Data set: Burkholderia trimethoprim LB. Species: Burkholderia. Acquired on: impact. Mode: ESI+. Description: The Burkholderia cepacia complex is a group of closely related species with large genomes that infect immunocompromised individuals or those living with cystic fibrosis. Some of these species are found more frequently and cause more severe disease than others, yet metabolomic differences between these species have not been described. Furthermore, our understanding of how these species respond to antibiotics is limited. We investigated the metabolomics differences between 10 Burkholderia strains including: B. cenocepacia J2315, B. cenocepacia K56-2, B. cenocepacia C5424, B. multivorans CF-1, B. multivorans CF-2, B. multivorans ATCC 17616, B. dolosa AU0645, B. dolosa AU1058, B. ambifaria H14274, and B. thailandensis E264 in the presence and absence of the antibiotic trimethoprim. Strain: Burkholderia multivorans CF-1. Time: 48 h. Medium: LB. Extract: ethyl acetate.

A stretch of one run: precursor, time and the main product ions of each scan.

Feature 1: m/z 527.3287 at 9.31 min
256.1695 [100] 257.1729 [16] 272.1643 [58] 273.1680 [9]

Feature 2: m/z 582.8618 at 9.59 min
376.2600 [4] 395.2326 [100] 395.7340 [51] 396.2355 [14] 396.7330 [3] 404.2383 [58] 404.7408 [27] 405.2420 [8] 582.8589 [58]

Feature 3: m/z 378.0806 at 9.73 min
209.1286 [9] 218.1292 [5] 261.0611 [7] 272.0532 [100] 273.0557 [19] 292.2020 [9] 300.0479 [27] 301.0502 [5] 302.1862 [9] 317.0507 [38] 318.0540 [7] 360.0685 [19] 376.2600 [55] 378.0803 [92]

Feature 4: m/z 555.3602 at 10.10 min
270.1853 [90] 271.1892 [17] 286.1804 [100] 287.1833 [19]

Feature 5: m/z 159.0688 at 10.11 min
92.0506 [6] 116.0497 [3] 120.0454 [13] 130.0651 [37] 159.0679 [100]

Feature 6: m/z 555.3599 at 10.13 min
270.1853 [100] 271.1887 [17] 286.1801 [77] 287.1836 [14]

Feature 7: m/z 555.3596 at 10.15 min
270.1855 [100] 271.1889 [18] 286.1802 [65] 287.1838 [12]

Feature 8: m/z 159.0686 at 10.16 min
77.0395 [5] 120.0449 [12] 130.0655 [36] 159.0683 [100]

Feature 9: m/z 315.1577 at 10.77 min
158.0599 [2] 176.0729 [2] 184.0754 [5] 196.0760 [2] 198.0920 [1] 282.1858 [14] 283.1881 [3] 315.1568 [100]

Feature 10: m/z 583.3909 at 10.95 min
284.2011 [100] 285.2048 [20] 300.1961 [61] 301.1995 [13]

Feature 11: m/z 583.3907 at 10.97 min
284.2018 [100] 285.2046 [26] 286.2079 [2] 300.1963 [72] 301.1994 [15]

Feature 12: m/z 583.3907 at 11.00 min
284.2021 [100] 285.2045 [29] 286.2078 [2] 300.1966 [74] 301.1994 [16]

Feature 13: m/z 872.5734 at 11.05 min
306.1832 [100] 307.1864 [18] 324.1935 [5] 589.3755 [19] 590.3795 [8]

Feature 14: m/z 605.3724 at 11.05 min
306.1829 [100] 307.1874 [20] 322.1776 [76] 323.1824 [14] 324.1904 [5]

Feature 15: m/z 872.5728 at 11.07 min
306.1835 [100] 307.1868 [20] 324.1942 [5] 589.3753 [16] 590.3792 [6]

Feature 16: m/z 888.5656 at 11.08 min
284.2008 [2] 306.1830 [100] 307.1863 [19] 322.1779 [27] 323.1810 [6] 324.1934 [6] 589.3753 [11] 590.3770 [5] 605.3683 [12] 606.3731 [5]

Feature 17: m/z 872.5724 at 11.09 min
306.1830 [100] 307.1863 [19] 324.1935 [5] 589.3756 [18] 590.3790 [7]

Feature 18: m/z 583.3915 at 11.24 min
284.2007 [100] 285.2039 [18] 286.2058 [2] 300.1963 [63] 301.1993 [12]

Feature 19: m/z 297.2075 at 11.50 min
118.0666 [21] 144.0803 [46] 159.0694 [26] 172.0750 [75] 173.0836 [100] 174.0910 [23] 184.0762 [31] 186.0917 [32] 198.0908 [65] 210.0925 [27] 212.1078 [33]

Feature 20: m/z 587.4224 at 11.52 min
284.2004 [4] 286.2169 [100] 287.2201 [20] 302.2114 [59] 303.2153 [11]

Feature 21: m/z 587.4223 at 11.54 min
284.2013 [4] 286.2169 [100] 287.2199 [21] 300.1971 [4] 302.2122 [60] 303.2142 [13]

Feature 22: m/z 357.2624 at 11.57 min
296.2980 [5] 357.2612 [100]

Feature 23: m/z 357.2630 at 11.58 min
296.2942 [4] 357.2608 [100]

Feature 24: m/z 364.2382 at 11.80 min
131.0018 [100] 149.0125 [25] 281.1797 [9] 364.2377 [54]

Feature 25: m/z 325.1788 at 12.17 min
284.2001 [4] 323.1608 [8] 325.1771 [100]

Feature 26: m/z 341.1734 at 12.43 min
173.0825 [7] 176.0696 [5] 198.0901 [6] 286.1800 [16] 300.1961 [93] 301.1994 [13] 341.1733 [100]

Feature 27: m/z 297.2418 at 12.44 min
173.0842 [100] 186.0925 [21] 200.1062 [10] 297.2390 [14]

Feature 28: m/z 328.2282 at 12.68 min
118.0644 [5] 144.0801 [8] 172.0763 [11] 173.0820 [14] 176.0704 [6] 184.0759 [7] 186.0895 [4] 198.0910 [11] 328.2274 [100]

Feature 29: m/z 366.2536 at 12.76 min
131.0019 [100] 149.0130 [18] 223.0993 [10] 305.1730 [13] 329.2355 [28] 366.2523 [59]

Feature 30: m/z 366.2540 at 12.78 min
112.9912 [13] 131.0017 [100] 149.0126 [21] 305.1758 [11] 329.2337 [26] 366.2527 [66]

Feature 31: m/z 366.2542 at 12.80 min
112.9912 [10] 131.0017 [100] 149.0118 [21] 329.2358 [16] 366.2514 [60]

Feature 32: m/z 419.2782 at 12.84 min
282.1850 [11] 283.1879 [5] 419.2768 [100]

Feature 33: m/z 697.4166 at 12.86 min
351.1538 [13] 352.1590 [4] 697.4104 [100]

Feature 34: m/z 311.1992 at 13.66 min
167.1442 [4] 173.0838 [8] 311.1985 [100]

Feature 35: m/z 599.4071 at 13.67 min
167.1442 [15] 284.2030 [6] 311.1988 [100] 312.2034 [14] 569.2150 [5]

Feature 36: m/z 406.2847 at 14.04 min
131.0019 [100] 149.0121 [18] 369.3006 [12] 406.2840 [49]

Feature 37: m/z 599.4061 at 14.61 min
284.2007 [12] 285.2057 [4] 311.1981 [100] 312.2020 [20] 313.2101 [2]

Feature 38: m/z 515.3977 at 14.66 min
85.1015 [8] 112.0283 [34] 131.0018 [17] 223.0491 [27] 231.1434 [45] 240.1494 [6] 295.1952 [20] 313.2056 [18] 331.2155 [8] 350.2580 [100] 350.7595 [36] 351.2613 [10] 387.2421 [20] 515.3953 [41]

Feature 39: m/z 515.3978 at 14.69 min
85.1015 [5] 95.0858 [5] 112.0285 [34] 131.0018 [13] 223.0491 [24] 231.1431 [44] 295.1949 [21] 313.2054 [13] 331.2164 [7] 350.2578 [100] 350.7592 [38] 351.2612 [10] 387.2426 [20] 515.3943 [36]

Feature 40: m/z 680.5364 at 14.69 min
231.1431 [8] 350.2580 [50] 350.7598 [21] 351.2611 [6] 353.2659 [100] 354.2696 [15] 515.3959 [21] 515.8975 [14] 516.3993 [5]

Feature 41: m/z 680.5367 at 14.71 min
231.1434 [8] 350.2584 [49] 350.7602 [20] 351.2620 [5] 353.2664 [100] 354.2694 [15] 515.3963 [19] 515.8975 [12] 516.3998 [5]

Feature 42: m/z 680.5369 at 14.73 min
231.1434 [9] 350.2583 [46] 350.7601 [19] 351.2615 [5] 353.2664 [100] 354.2695 [15] 387.2408 [2] 515.3950 [19] 515.8972 [15] 516.3980 [5]

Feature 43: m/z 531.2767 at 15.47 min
119.0858 [100] 120.0897 [11] 133.0654 [12] 197.0800 [7] 263.1289 [5] 531.2720 [6]

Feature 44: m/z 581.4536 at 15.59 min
212.1070 [6] 282.1860 [12] 283.1934 [10] 284.1987 [3] 300.1958 [4] 313.2115 [100] 314.2152 [16]

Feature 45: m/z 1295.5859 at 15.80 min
637.3046 [11] 638.3083 [6] 659.2859 [100] 660.2900 [36] 661.2933 [6] 974.9500 [4] 975.4515 [4] 977.4351 [12] 977.9366 [12] 978.4380 [7] 1292.5732 [4] 1293.0787 [10] 1293.5822 [11] 1295.5833 [46]

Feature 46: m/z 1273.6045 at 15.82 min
581.2422 [14] 582.2462 [4] 637.3047 [100] 638.3078 [33] 639.3129 [7] 1273.5992 [52]

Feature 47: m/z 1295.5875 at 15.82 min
637.3053 [11] 638.3098 [5] 659.2867 [100] 660.2895 [34] 661.2931 [7] 974.9539 [4] 975.4534 [3] 977.4346 [13] 977.9358 [16] 978.4377 [8] 1292.5780 [4] 1293.0825 [9] 1293.5884 [9] 1295.5824 [45]

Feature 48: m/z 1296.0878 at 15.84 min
637.3055 [4] 638.3080 [2] 659.2867 [100] 659.7891 [3] 660.2906 [34] 661.2940 [8] 977.4339 [14] 977.9359 [15] 978.4376 [9] 978.9377 [4] 1293.5979 [3] 1296.0850 [30]

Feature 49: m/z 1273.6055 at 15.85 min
581.2444 [14] 582.2490 [4] 637.3039 [100] 638.3088 [34] 639.3105 [6] 1273.5996 [66]

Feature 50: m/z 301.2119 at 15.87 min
173.0820 [5] 258.2549 [4] 301.2104 [100]

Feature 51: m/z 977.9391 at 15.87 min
342.2427 [3] 637.3032 [7] 659.2858 [100] 660.2900 [37] 661.2931 [8] 931.4891 [3] 974.9474 [5] 975.4513 [5] 975.9587 [3] 977.9332 [83]

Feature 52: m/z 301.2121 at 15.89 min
258.2510 [10] 301.2107 [100]

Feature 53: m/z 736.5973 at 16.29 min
245.1588 [4] 378.2893 [28] 378.7908 [14] 379.2922 [4] 381.2972 [100] 382.3007 [18] 557.4412 [15] 557.9424 [11] 558.4438 [4]

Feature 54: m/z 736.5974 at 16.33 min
245.1592 [4] 378.2903 [27] 378.7914 [13] 379.2915 [4] 381.2977 [100] 382.3019 [18] 557.4413 [15] 557.9446 [11] 558.4454 [6]

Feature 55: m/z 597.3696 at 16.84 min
176.0712 [2] 187.0633 [10] 188.0694 [3] 214.0855 [3] 256.1693 [7] 257.1746 [2] 280.1705 [3] 298.1800 [3] 299.1865 [12] 300.1956 [100] 301.1992 [21] 597.3661 [8]

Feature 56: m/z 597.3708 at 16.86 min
158.0602 [2] 187.0632 [9] 188.0702 [2] 256.1696 [9] 280.1700 [4] 298.1815 [3] 299.1878 [10] 300.1956 [100] 301.2000 [19] 302.2025 [2] 597.3663 [7]

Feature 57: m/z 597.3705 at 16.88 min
176.0717 [2] 187.0630 [7] 256.1696 [9] 257.1737 [3] 280.1682 [3] 298.1803 [3] 299.1873 [13] 300.1960 [100] 301.1996 [18] 597.3678 [7]

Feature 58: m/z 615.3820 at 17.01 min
187.0642 [5] 256.1696 [6] 299.1876 [7] 300.1962 [100] 301.1985 [19] 597.3648 [11]

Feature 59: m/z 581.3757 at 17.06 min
173.0827 [14] 186.0904 [8] 197.0847 [10] 198.0901 [6] 211.0987 [4] 212.1077 [48] 213.1142 [11] 226.1217 [8] 282.1855 [100] 283.1904 [34] 581.3737 [61]

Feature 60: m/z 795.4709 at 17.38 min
280.1696 [4] 300.1955 [100] 301.1987 [21] 302.2025 [2] 795.4654 [17]

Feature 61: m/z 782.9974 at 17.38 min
85.0283 [78] 111.0444 [30] 129.0546 [61] 147.0659 [46] 209.1893 [56] 227.2005 [100] 239.0916 [27] 293.1229 [49] 315.1065 [35] 471.4020 [89] 472.4067 [34] 493.3860 [39] 559.3110 [35] 782.9918 [78]

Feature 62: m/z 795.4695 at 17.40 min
280.1682 [4] 300.1966 [100] 301.1992 [18] 302.2018 [3] 795.4653 [19]

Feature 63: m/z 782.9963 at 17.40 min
71.0491 [35] 85.0286 [67] 111.0438 [35] 129.0543 [100] 147.0655 [57] 209.1924 [47] 227.2006 [85] 293.1237 [58] 315.1054 [37] 471.4056 [65] 493.3885 [53] 782.9921 [80]

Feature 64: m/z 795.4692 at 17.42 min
280.1706 [5] 300.1964 [100] 301.1998 [19] 795.4648 [16]

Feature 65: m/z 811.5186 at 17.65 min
293.2096 [11] 315.1056 [42] 333.1172 [5] 519.4030 [18] 811.5157 [100]

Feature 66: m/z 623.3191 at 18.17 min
215.1429 [13] 223.0522 [100] 224.0559 [15] 241.0626 [16] 271.2065 [20] 279.1147 [50] 280.1185 [12] 297.1250 [11] 335.1781 [17] 453.1228 [13] 509.1849 [20] 565.2463 [27] 566.2490 [12] 621.3094 [69]

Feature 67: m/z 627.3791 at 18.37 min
158.0611 [4] 170.0603 [9] 184.0761 [4] 254.1538 [6] 256.1704 [18] 257.1719 [4] 282.1867 [12] 298.1810 [7] 300.1960 [100] 301.1992 [17] 329.1990 [6]

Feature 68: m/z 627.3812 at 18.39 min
158.0594 [6] 170.0600 [12] 173.0842 [3] 198.0911 [4] 254.1560 [6] 256.1701 [22] 282.1853 [12] 298.1805 [9] 300.1966 [100] 301.2001 [15] 329.1994 [7] 553.3392 [7] 627.3763 [5]

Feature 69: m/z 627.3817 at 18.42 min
158.0610 [8] 170.0599 [6] 172.0768 [4] 173.0827 [4] 200.0716 [4] 254.1557 [6] 255.1622 [5] 256.1700 [21] 282.1848 [13] 298.1814 [8] 300.1957 [100] 301.1998 [23] 329.1975 [9] 627.3818 [6]

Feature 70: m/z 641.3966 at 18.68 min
119.0869 [5] 158.0616 [7] 256.1684 [11] 282.1872 [9] 300.1965 [100] 301.1985 [15]

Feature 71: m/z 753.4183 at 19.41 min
101.0716 [21] 119.0860 [10] 120.0891 [3] 753.4163 [100]

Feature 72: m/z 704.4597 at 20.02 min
563.5034 [8] 704.4576 [100]

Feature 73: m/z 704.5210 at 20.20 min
563.5027 [100] 564.5063 [46]

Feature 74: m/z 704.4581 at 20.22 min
119.0865 [3] 263.1270 [3] 563.5063 [5] 704.4557 [100]

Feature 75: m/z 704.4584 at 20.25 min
119.0855 [3] 263.1261 [3] 563.5012 [5] 704.4557 [100]

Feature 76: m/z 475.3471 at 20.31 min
136.9542 [20] 150.9702 [28] 152.9494 [12] 166.9658 [14] 193.0171 [100] 194.0170 [22] 207.0321 [12] 209.0118 [25] 211.0269 [22] 249.0792 [39] 265.0747 [15] 267.0909 [19] 283.0843 [15] 475.3444 [80]

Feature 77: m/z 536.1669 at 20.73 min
73.0473 [30] 147.0661 [58] 149.0458 [41] 221.0867 [16] 281.0520 [100] 282.0517 [20] 299.0633 [70] 300.0646 [21] 326.9668 [13] 344.9807 [14] 503.1076 [24] 504.1084 [15] 519.1381 [16] 536.1666 [14]

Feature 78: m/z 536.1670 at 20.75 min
73.0473 [30] 147.0658 [50] 149.0451 [43] 221.0850 [15] 281.0510 [100] 282.0515 [18] 283.0486 [17] 299.0621 [70] 300.0633 [16] 326.9665 [11] 344.9763 [11] 503.1068 [28] 519.1406 [19] 536.1667 [15]

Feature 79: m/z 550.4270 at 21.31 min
300.1954 [100] 301.1989 [18] 550.4224 [20]

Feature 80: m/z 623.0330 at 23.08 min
475.9932 [53] 477.9899 [45] 540.0057 [91] 558.0170 [47] 623.0317 [100]

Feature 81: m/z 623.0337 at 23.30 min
393.9687 [48] 413.9767 [41] 477.9931 [42] 540.0051 [74] 558.0206 [35] 623.0310 [100]

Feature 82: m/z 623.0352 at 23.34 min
393.9716 [61] 413.9772 [27] 415.9731 [26] 477.9872 [43] 540.0065 [87] 558.0151 [31] 623.0314 [100]

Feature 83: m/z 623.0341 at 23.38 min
393.9701 [43] 415.9724 [30] 477.9881 [38] 540.0103 [77] 623.0314 [100]

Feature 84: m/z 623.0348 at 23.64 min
331.9556 [24] 393.9716 [32] 475.9964 [37] 477.9926 [32] 540.0082 [66] 623.0310 [100]

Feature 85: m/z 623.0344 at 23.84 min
393.9698 [42] 455.9908 [34] 475.9938 [40] 477.9911 [51] 540.0087 [79] 623.0297 [100]

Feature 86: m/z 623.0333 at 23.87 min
393.9720 [34] 413.9767 [24] 475.9937 [30] 477.9866 [45] 540.0066 [82] 558.0171 [28] 623.0311 [100]

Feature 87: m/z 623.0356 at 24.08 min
331.9567 [25] 351.9588 [21] 393.9728 [32] 475.9922 [31] 477.9893 [27] 540.0067 [71] 623.0338 [100]

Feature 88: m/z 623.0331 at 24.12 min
331.9536 [39] 477.9897 [41] 540.0059 [85] 623.0291 [100]

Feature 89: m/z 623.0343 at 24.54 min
393.9714 [52] 413.9766 [34] 475.9954 [32] 477.9869 [39] 540.0050 [90] 558.0171 [41] 623.0303 [100]

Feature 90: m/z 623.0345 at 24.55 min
331.9542 [35] 393.9696 [56] 413.9756 [32] 477.9916 [53] 540.0073 [100] 623.0344 [79]

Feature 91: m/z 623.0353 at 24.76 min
393.9739 [34] 455.9882 [41] 477.9905 [60] 540.0069 [90] 623.0328 [100]
